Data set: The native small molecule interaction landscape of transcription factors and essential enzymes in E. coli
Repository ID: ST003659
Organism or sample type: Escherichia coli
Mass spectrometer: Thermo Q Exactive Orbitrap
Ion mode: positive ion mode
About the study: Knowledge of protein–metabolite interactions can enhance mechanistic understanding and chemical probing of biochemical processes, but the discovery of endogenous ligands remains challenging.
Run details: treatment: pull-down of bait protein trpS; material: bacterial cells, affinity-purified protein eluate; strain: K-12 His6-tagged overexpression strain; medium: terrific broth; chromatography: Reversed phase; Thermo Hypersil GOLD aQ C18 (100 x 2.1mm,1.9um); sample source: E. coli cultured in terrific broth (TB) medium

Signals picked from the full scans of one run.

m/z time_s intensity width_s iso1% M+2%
203.242 32 9.6e4 14 - -
235.332 34 8.6e4 10 - -
155.920 39 1.2e5 15 - -
265.361 40 1.5e5 42 - -
235.143 52 8.7e4 8 - -
301.224 54 1.9e7 9 13 2
319.258 54 3.9e5 9 - -
239.224 55 5.0e8 7 13 34
240.221 55 3.4e6 9 - -
242.218 55 1.3e6 7 14 -
850.077 55 6.5e5 5 - -
178.143 55 4.0e5 4 - -
299.235 55 3.2e5 5 - -
267.246 55 2.9e5 5 - -
877.776 55 1.6e5 13 - -
241.321 55 1.4e5 5 - -
317.219 57 5.3e6 7 15 -
200.104 57 1.3e6 9 - -
293.242 57 3.0e5 9 - -
1336.341 57 2.5e5 7 - -
1336.427 57 1.5e5 7 - -
219.242 58 1.4e7 7 14 -
279.263 58 1.4e7 8 13 1
255.219 58 4.3e6 7 13 -
353.207 58 3.3e5 8 - -
297.183 58 2.9e5 5 - -
160.132 58 1.2e5 9 - -
118.122 59 3.5e8 43 7 -
257.219 59 5.6e6 7 12 -
277.201 59 1.6e6 5 - -
238.080 59 6.5e5 7 - -
160.086 59 5.6e5 5 - -
377.177 59 4.0e5 5 - -
141.102 59 3.7e5 10 - -
337.146 59 2.9e5 8 - -
363.161 59 2.3e5 6 - -
142.948 60 2.7e6 5 - -
260.063 60 1.7e6 5 - -
119.120 60 1.3e6 24 9 -
282.044 60 1.2e6 4 - -
